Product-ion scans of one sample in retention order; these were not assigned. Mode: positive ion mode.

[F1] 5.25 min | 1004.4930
(162.020,7)
(179.047,31)
(195.101,5)
(204.073,6)
(233.061,13)
(233.188,5)
(249.153,7)
(267.159,36)
(268.165,10)
(307.227,29)
(308.091,100)
(308.236,9)
(309.090,6)
(310.087,6)
(338.108,6)
(517.352,10)
(622.031,5)
(623.034,5)
(799.454,6)
(986.481,8)

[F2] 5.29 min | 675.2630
(173.134,4)
(472.170,4)
(513.325,3)
(545.214,3)
(573.235,21)
(574.239,12)
(575.236,5)
(601.234,9)
(602.042,3)
(602.233,4)
(603.232,3)
(633.256,100)
(634.263,36)
(635.262,24)
(636.261,7)
(643.249,4)
(657.280,3)
(675.266,30)

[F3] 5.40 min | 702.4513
(123.043,4)
(135.117,5)
(233.226,3)
(263.247,4)
(280.260,12)
(281.268,7)
(297.170,4)
(298.275,23)
(299.281,5)
(316.238,6)
(316.285,100)
(317.289,21)
(409.163,4)
(599.204,4)
(631.237,6)
(644.006,5)
(673.265,5)
(674.168,4)
(674.245,9)
(687.283,6)

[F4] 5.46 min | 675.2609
(497.181,3)
(512.200,1)
(555.187,1)
(556.202,2)
(557.201,2)
(573.187,1)
(616.214,2)
(617.222,2)
(630.221,2)
(643.241,10)
(644.153,1)
(644.246,24)
(645.245,11)
(646.251,7)
(657.255,14)
(658.261,7)
(659.261,3)
(660.242,5)
(661.243,2)
(662.241,2)
(673.337,6)
(675.265,100)

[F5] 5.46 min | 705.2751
(128.045,5)
(306.128,8)
(307.135,12)
(335.166,4)
(365.134,5)
(380.160,4)
(383.065,4)
(485.190,5)
(513.185,11)
(525.141,4)
(579.234,8)
(615.225,5)
(622.026,10)
(644.018,6)
(646.261,6)
(674.257,10)
(687.263,5)
(690.244,5)
(705.279,100)

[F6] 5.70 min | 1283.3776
(86.098,14)
(133.062,14)
(157.136,11)
(243.108,27)
(282.181,26)
(356.188,23)
(374.204,22)
(395.273,11)
(413.255,11)
(488.232,14)
(524.283,28)
(637.365,13)
(638.366,16)
(674.390,11)
(748.909,12)
(752.412,17)
(753.391,11)
(769.414,100)
(770.428,27)
(848.956,13)
(849.476,12)
(897.476,19)

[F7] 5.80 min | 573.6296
(98.976,19)
(112.993,38)
(131.002,20)
(149.008,21)
(156.034,49)
(158.995,97)
(177.007,60)
(185.013,19)
(199.028,17)
(219.017,21)
(263.124,52)
(275.043,30)
(289.146,83)
(293.053,89)
(305.119,42)
(307.159,100)
(311.068,20)
(477.991,17)
(509.274,17)
(539.995,20)
(571.235,19)
(572.040,30)

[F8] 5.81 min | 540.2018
(82.076,5)
(119.083,8)
(147.112,5)
(170.088,5)
(184.076,8)
(250.058,6)
(256.092,7)
(303.123,7)
(304.116,12)
(305.121,100)
(306.118,11)
(307.141,5)
(321.115,8)
(332.215,5)
(356.065,5)
(380.167,8)

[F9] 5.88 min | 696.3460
(149.129,4)
(156.038,4)
(228.057,9)
(237.063,3)
(243.212,5)
(261.221,17)
(262.223,4)
(277.138,33)
(293.054,4)
(317.181,4)
(321.049,5)
(335.260,6)
(353.271,5)
(358.164,100)
(358.666,39)
(359.166,9)
(360.158,4)
(537.303,34)
(538.306,5)
(615.322,5)
(696.349,5)

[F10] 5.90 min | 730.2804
(331.154,3)
(332.146,12)
(333.152,100)
(334.157,20)
(335.163,4)
(335.257,6)
(406.181,7)
(407.186,8)
(466.199,4)

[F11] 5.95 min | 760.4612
(141.109,6)
(147.047,4)
(184.072,16)
(291.039,6)
(292.185,8)
(311.062,6)
(317.181,5)
(321.048,13)
(398.239,13)
(399.254,6)
(510.282,6)
(699.372,4)
(760.464,100)

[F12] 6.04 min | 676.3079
(95.085,4)
(107.083,4)
(109.099,7)
(121.098,9)
(123.113,5)
(135.114,10)
(145.048,4)
(145.099,5)
(147.115,6)
(149.129,11)
(159.113,7)
(161.130,7)
(163.058,7)
(163.145,9)
(173.129,8)
(187.145,8)
(233.223,5)
(243.206,24)
(261.217,100)
(262.220,16)
(335.253,12)
(353.263,20)

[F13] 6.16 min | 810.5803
(93.055,2)
(114.091,6)
(119.088,3)
(126.130,3)
(145.050,2)
(147.114,4)
(149.131,3)
(161.135,8)
(175.140,3)
(215.185,3)
(233.189,3)
(255.211,20)
(256.212,6)
(398.346,2)
(437.135,2)
(437.192,16)
(438.198,6)
(439.204,2)
(667.461,3)
(792.566,3)
(793.585,4)
(810.585,100)

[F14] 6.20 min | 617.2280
(144.978,12)
(173.123,12)
(219.018,13)
(246.955,27)
(264.971,21)
(282.981,35)
(283.980,13)
(300.988,17)
(302.983,11)
(317.178,29)
(318.182,12)
(329.956,10)
(331.956,18)
(393.967,15)
(413.986,15)
(415.971,26)
(455.985,24)
(475.993,21)
(477.982,34)
(540.009,47)
(573.186,10)
(617.229,100)

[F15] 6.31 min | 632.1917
(198.968,4)
(199.976,5)
(205.988,8)
(230.990,5)
(262.926,4)
(270.955,5)
(280.941,6)
(298.950,7)
(312.969,7)
(331.138,8)
(332.143,18)
(333.151,100)
(334.156,28)
(335.256,18)
(336.262,4)
(354.977,6)
(363.253,8)
(371.982,23)
(372.991,15)
(374.984,6)
(407.185,11)
(473.195,6)

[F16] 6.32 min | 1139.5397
(191.000,7)
(209.009,4)
(261.221,13)
(335.258,21)
(561.272,100)
(562.272,34)
(563.270,7)

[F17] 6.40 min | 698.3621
(121.100,11)
(156.039,10)
(184.070,14)
(245.226,18)
(246.234,9)
(261.027,12)
(263.236,40)
(264.238,9)
(278.148,13)
(293.054,16)
(311.063,8)
(321.054,8)
(337.275,25)
(338.281,10)
(351.180,7)
(355.269,8)
(359.170,67)
(359.674,13)
(365.105,10)
(539.318,100)
(540.326,15)
(625.313,14)

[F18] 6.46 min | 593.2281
(123.018,6)
(147.041,6)
(158.996,6)
(201.003,6)
(201.052,6)
(246.958,5)
(258.972,5)
(264.970,28)
(282.981,33)
(284.975,7)
(300.991,40)
(303.018,6)
(310.176,6)
(311.195,32)
(312.194,8)
(335.210,6)
(367.215,8)
(368.221,10)
(375.022,6)
(533.215,7)
(557.201,5)
(593.229,100)

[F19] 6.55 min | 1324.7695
(103.042,3)
(127.040,6)
(127.116,4)
(145.047,8)
(255.212,11)
(261.225,7)
(303.226,4)
(325.125,4)
(369.230,6)
(387.256,4)
(398.338,22)
(399.340,13)
(405.264,13)
(416.352,43)
(417.358,16)
(423.270,13)
(424.278,4)
(594.259,4)
(731.333,9)
(740.457,4)
(838.620,16)
(1324.777,100)

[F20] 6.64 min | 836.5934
(123.070,7)
(152.023,6)
(210.055,6)
(233.186,5)
(253.191,15)
(256.167,8)
(261.215,11)
(271.201,7)
(275.200,8)
(529.252,5)
(836.603,100)

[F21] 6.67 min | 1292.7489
(144.139,5)
(145.047,5)
(163.061,4)
(168.137,6)
(239.238,7)
(253.193,17)
(254.196,7)
(271.203,5)
(313.271,13)
(314.279,6)
(387.257,9)
(396.326,32)
(397.333,9)
(405.266,8)
(414.339,30)
(415.338,7)
(423.274,9)
(637.385,4)
(677.374,13)
(836.621,11)
(837.607,6)
(1292.754,100)

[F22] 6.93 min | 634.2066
(175.976,10)
(188.986,13)
(198.973,9)
(215.969,9)
(218.994,11)
(298.954,20)
(313.277,13)
(314.970,9)
(333.153,11)
(334.156,35)
(335.164,100)
(336.173,30)
(337.170,9)
(337.274,39)
(338.280,9)
(353.182,11)
(354.979,10)
(365.271,11)
(371.981,39)
(372.994,26)
(374.993,11)
(409.198,15)

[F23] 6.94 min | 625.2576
(393.972,4)
(455.988,3)
(475.994,4)
(477.990,7)
(540.006,16)
(541.011,5)
(558.017,5)
(622.029,100)
(623.032,34)

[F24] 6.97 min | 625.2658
(393.970,4)
(455.985,3)
(477.990,6)
(540.007,14)
(541.007,4)
(558.019,5)
(622.030,100)
(623.033,32)

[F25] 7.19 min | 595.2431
(144.971,4)
(161.014,6)
(182.995,7)
(201.006,7)
(246.958,4)
(246.977,5)
(264.972,24)
(282.980,49)
(283.984,5)
(295.199,4)
(296.200,4)
(300.991,39)
(301.992,4)
(313.206,18)
(331.218,14)
(357.017,7)
(369.229,10)
(375.027,8)
(387.237,4)
(467.195,5)
(535.224,5)
(595.247,100)

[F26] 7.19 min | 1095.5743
(191.001,6)
(239.237,24)
(240.241,4)
(313.273,11)
(539.288,100)
(540.292,24)
(541.289,7)

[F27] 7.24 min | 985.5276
(109.026,4)
(112.999,6)
(127.037,4)
(151.003,4)
(169.026,41)
(191.002,6)
(209.012,5)
(239.238,44)
(240.239,6)
(243.209,4)
(257.247,5)
(261.220,8)
(265.040,4)
(313.275,21)
(314.274,4)
(539.288,100)
(540.293,29)
(541.291,10)

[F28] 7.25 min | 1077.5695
(190.998,4)
(209.011,3)
(239.236,22)
(240.243,6)
(257.246,3)
(265.029,3)
(313.272,24)
(521.278,3)
(539.289,100)
(540.287,22)
(541.290,8)

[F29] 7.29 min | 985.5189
(112.999,8)
(121.098,7)
(132.989,6)
(137.135,5)
(169.026,44)
(170.029,6)
(191.003,5)
(194.122,6)
(221.224,6)
(239.233,18)
(240.239,7)
(243.212,7)
(257.244,8)
(261.223,17)
(265.028,10)
(273.179,6)
(313.273,22)
(314.278,7)
(339.190,7)
(539.288,100)
(540.291,35)
(622.034,6)

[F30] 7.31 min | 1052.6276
(104.105,17)
(184.073,42)
(478.329,9)
(496.256,4)
(496.339,100)
(497.345,22)
(498.350,5)

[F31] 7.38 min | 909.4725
(103.055,3)
(121.105,3)
(211.094,2)
(217.021,2)
(313.276,5)
(420.442,3)
(595.243,11)
(601.255,3)
(681.350,12)
(892.858,3)
(907.482,3)
(909.481,100)

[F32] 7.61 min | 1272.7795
(127.034,2)
(144.139,2)
(145.049,3)
(235.124,2)
(239.233,6)
(255.211,5)
(273.221,4)
(380.332,2)
(381.312,3)
(383.282,12)
(398.343,9)
(399.344,3)
(401.288,12)
(402.295,4)
(416.351,25)
(417.356,9)
(622.037,3)
(795.944,3)
(816.626,7)
(817.636,3)
(1254.784,3)
(1272.782,100)

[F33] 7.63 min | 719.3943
(105.072,1)
(121.100,1)
(193.127,1)
(201.074,1)
(243.086,1)
(251.122,3)
(267.090,1)
(285.100,2)
(285.172,1)
(307.223,3)
(308.227,1)
(469.205,10)
(469.280,2)
(470.208,3)
(471.205,1)
(491.199,1)
(491.263,22)
(492.265,6)
(493.276,1)
(557.347,1)
(717.406,1)
(719.399,100)

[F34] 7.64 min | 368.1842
(97.028,6)
(107.081,5)
(120.083,5)
(203.064,5)
(208.026,5)
(211.139,5)
(219.072,5)
(223.066,7)
(229.072,6)
(232.072,5)
(237.114,4)
(249.055,5)
(249.080,18)
(267.092,76)
(268.088,9)
(285.101,100)
(286.107,16)
(289.096,6)
(289.157,13)
(290.149,5)
(303.108,5)
(307.158,9)

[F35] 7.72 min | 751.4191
(91.052,6)
(109.103,6)
(127.079,7)
(283.150,7)
(291.190,7)
(304.120,6)
(307.150,6)
(335.264,12)
(336.273,6)
(471.179,8)
(475.160,5)
(491.255,20)
(499.207,7)
(501.231,14)
(502.237,11)
(588.259,6)
(751.425,100)

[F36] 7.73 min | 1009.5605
(335.256,79)
(475.177,56)
(681.354,100)

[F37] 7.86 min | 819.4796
(85.026,21)
(121.103,20)
(172.085,22)
(176.146,23)
(188.039,20)
(301.095,24)
(335.258,27)
(351.221,21)
(365.234,21)
(463.142,29)
(491.268,100)
(492.263,23)
(569.308,22)
(657.519,23)
(817.478,79)

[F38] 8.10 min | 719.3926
(127.039,1)
(137.091,1)
(183.100,1)
(185.043,1)
(203.061,1)
(223.087,1)
(251.125,1)
(257.066,1)
(335.256,2)
(337.276,3)
(441.173,22)
(442.176,6)
(443.173,1)
(469.206,2)
(491.258,4)
(493.268,1)
(519.294,12)
(520.295,3)
(557.349,2)
(674.115,1)
(717.381,3)
(719.395,100)

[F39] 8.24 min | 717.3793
(161.098,3)
(189.080,3)
(195.105,3)
(213.169,3)
(227.128,4)
(249.108,15)
(250.111,3)
(259.202,3)
(284.151,4)
(307.236,4)
(308.225,3)
(311.254,5)
(334.261,3)
(335.258,3)
(445.240,3)
(467.190,11)
(468.203,4)
(491.259,31)
(492.262,9)
(555.333,6)
(557.382,3)
(717.381,100)

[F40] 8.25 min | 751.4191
(123.077,7)
(137.061,4)
(181.074,4)
(184.077,5)
(219.050,5)
(242.998,4)
(255.124,6)
(311.260,5)
(312.062,5)
(467.212,6)
(473.203,16)
(519.293,15)
(748.428,5)
(749.433,9)
(751.423,100)

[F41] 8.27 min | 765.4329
(109.101,6)
(121.098,6)
(297.171,8)
(309.121,6)
(388.835,5)
(455.236,6)
(487.210,6)
(491.253,19)
(492.258,9)
(515.242,14)
(521.292,5)
(719.384,6)
(763.440,8)
(765.440,100)

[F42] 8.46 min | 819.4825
(135.084,5)
(235.125,6)
(283.158,5)
(349.233,5)
(365.225,6)
(519.288,11)
(541.266,13)
(542.265,4)
(816.430,5)
(817.467,19)
(819.484,100)

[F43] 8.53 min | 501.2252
(136.929,10)
(154.942,15)
(164.963,29)
(182.973,47)
(200.982,76)
(218.993,100)
(220.984,16)
(223.008,11)
(228.979,16)
(238.999,21)
(257.011,50)
(319.192,47)
(320.200,13)
(337.203,69)
(338.205,10)
(427.198,10)
(445.203,21)
(455.182,23)
(473.201,37)
(474.194,14)
(483.233,13)
(501.222,11)

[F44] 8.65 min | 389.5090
(135.115,4)
(138.134,3)
(149.043,7)
(167.054,7)
(169.032,5)
(207.033,28)
(223.066,41)
(224.060,5)
(225.044,100)
(226.044,25)
(227.040,16)
(267.096,3)
(281.053,13)
(282.058,4)
(283.024,7)
(285.008,5)
(299.062,31)
(300.058,8)
(301.061,7)

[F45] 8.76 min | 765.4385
(122.978,3)
(133.083,3)
(157.085,3)
(184.072,6)
(269.100,3)
(335.250,4)
(487.213,7)
(519.307,5)
(763.422,18)
(765.441,100)

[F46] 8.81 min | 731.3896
(121.101,27)
(135.121,48)
(159.120,55)
(198.090,28)
(237.137,26)
(285.106,31)
(285.170,26)
(481.212,52)
(482.196,29)
(491.273,100)
(492.267,33)
(729.463,33)

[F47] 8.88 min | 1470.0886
(120.082,15)
(254.117,13)
(263.102,24)
(272.122,14)
(280.129,100)
(284.194,19)
(295.139,17)
(341.146,18)
(357.188,12)
(359.157,14)
(360.229,12)
(365.143,13)
(397.278,21)
(427.193,31)
(428.194,15)
(455.195,12)
(469.205,16)
(473.199,13)
(484.218,17)
(512.201,19)
(704.313,12)
(938.403,14)

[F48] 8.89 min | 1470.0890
(120.079,34)
(133.063,11)
(254.111,20)
(263.099,19)
(267.148,19)
(272.125,17)
(280.129,100)
(281.129,14)
(284.194,14)
(295.145,12)
(311.139,11)
(341.142,16)
(359.149,11)
(365.142,23)
(427.195,25)
(455.191,18)
(469.207,10)
(473.204,13)
(512.220,15)
(704.309,10)
(791.329,13)
(938.406,15)

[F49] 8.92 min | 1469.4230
(120.078,16)
(126.054,13)
(133.061,28)
(159.093,13)
(254.110,27)
(263.102,37)
(267.150,24)
(280.128,100)
(281.134,13)
(295.144,43)
(341.145,21)
(359.155,14)
(365.156,14)
(425.185,17)
(427.201,32)
(431.265,15)
(455.194,18)
(512.211,21)
(590.254,20)
(756.495,15)
(791.347,15)
(938.393,15)

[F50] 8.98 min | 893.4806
(79.055,5)
(253.146,5)
(278.054,5)
(287.163,4)
(416.351,6)
(469.224,11)
(615.261,5)
(681.340,9)
(893.488,100)

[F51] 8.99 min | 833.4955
(121.102,9)
(169.024,5)
(209.079,7)
(275.164,8)
(298.050,5)
(313.271,5)
(314.284,6)
(365.223,6)
(413.224,5)
(415.790,5)
(491.267,12)
(492.259,7)
(507.397,8)
(508.412,6)
(525.274,5)
(583.312,11)
(831.452,6)
(831.512,6)
(833.498,100)

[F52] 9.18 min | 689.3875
(93.070,5)
(121.067,5)
(145.098,5)
(153.090,5)
(183.092,5)
(237.106,7)
(267.154,7)
(283.156,7)
(316.176,5)
(335.248,5)
(339.232,6)
(381.198,6)
(411.169,18)
(412.163,9)
(439.217,5)
(519.289,8)
(520.301,10)
(639.999,5)
(686.433,5)
(687.352,6)
(689.390,100)

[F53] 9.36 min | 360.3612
(91.053,51)
(109.096,5)
(143.083,4)
(175.118,4)
(247.929,4)
(268.297,100)
(269.300,25)
(319.200,6)
(337.203,4)
(339.218,6)
(360.363,76)

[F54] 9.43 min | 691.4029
(109.066,5)
(161.133,7)
(168.121,4)
(184.076,12)
(209.126,4)
(253.142,4)
(259.135,5)
(261.221,5)
(285.102,6)
(327.878,4)
(335.261,5)
(413.180,17)
(414.183,4)
(477.220,6)
(483.263,5)
(519.289,41)
(520.288,10)
(532.936,5)
(541.969,5)
(691.401,100)

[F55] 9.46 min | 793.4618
(147.084,4)
(159.120,4)
(220.143,4)
(247.168,4)
(249.146,5)
(275.202,4)
(276.206,4)
(297.168,6)
(313.268,4)
(325.124,4)
(335.260,8)
(377.204,4)
(413.176,4)
(461.259,4)
(477.220,4)
(515.241,7)
(516.249,5)
(519.294,17)
(520.303,5)
(691.395,4)
(791.471,5)
(793.470,100)

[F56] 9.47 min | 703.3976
(121.099,2)
(127.034,1)
(135.118,2)
(137.063,2)
(149.136,3)
(184.074,6)
(205.083,1)
(235.132,2)
(267.160,2)
(269.176,2)
(299.249,2)
(307.221,2)
(335.255,2)
(369.237,1)
(453.209,17)
(461.266,1)
(491.260,25)
(492.268,8)
(622.038,2)
(644.011,1)
(701.455,1)
(703.402,100)

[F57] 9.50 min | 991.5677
(155.072,6)
(181.064,5)
(337.274,5)
(681.329,6)
(681.362,7)
(713.333,13)
(976.432,5)
(991.563,100)

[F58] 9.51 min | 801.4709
(123.117,5)
(133.103,5)
(184.071,4)
(277.216,5)
(283.147,4)
(313.271,6)
(331.186,5)
(333.204,9)
(491.184,4)
(491.258,23)
(492.269,9)
(550.252,4)
(551.281,8)
(622.007,5)
(799.353,5)
(799.461,21)
(799.521,5)
(801.476,100)

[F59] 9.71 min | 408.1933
(121.066,5)
(133.100,8)
(142.081,7)
(151.023,5)
(157.001,5)
(243.062,8)
(255.066,10)
(265.089,8)
(267.068,5)
(269.072,5)
(275.077,6)
(283.108,6)
(285.085,5)
(285.138,6)
(331.151,6)
(333.150,24)
(334.147,7)
(335.166,100)
(336.172,9)
(339.220,6)
(351.162,8)
(353.181,6)

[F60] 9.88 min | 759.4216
(121.065,4)
(127.045,6)
(131.081,5)
(133.099,5)
(147.118,7)
(184.072,100)
(185.073,7)
(213.161,5)
(229.148,6)
(233.191,5)
(257.191,5)
(275.202,11)
(307.225,28)
(308.224,6)
(335.163,10)
(349.243,5)
(481.204,13)
(482.214,5)
(487.352,4)
(519.294,10)
(581.416,10)
(759.427,61)

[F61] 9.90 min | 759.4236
(119.083,6)
(131.087,7)
(147.117,5)
(157.104,6)
(175.149,4)
(184.073,100)
(185.074,6)
(205.171,7)
(219.127,4)
(229.148,5)
(263.125,4)
(275.198,12)
(291.188,5)
(307.226,31)
(335.165,9)
(336.259,5)
(350.235,4)
(481.208,12)
(519.292,20)
(520.302,5)
(581.426,8)
(759.425,87)

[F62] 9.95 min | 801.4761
(223.105,2)
(233.153,3)
(261.184,2)
(289.184,3)
(333.209,4)
(363.214,2)
(440.665,2)
(469.275,2)
(491.263,17)
(492.264,4)
(523.248,3)
(551.282,9)
(624.417,2)
(670.489,2)
(733.924,2)
(785.350,2)
(799.463,3)
(801.474,100)

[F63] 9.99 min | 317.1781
(97.968,6)
(105.062,5)
(145.024,5)
(149.092,5)
(153.023,6)
(162.017,5)
(195.070,8)
(201.041,5)
(209.086,6)
(227.096,7)
(279.129,5)
(317.181,100)

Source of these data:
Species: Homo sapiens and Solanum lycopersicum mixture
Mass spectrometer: maXis
Material: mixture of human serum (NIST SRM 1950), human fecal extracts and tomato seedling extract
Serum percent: 0
Extract: 70/30 methanol/water, SPE Oasis HLB
Study: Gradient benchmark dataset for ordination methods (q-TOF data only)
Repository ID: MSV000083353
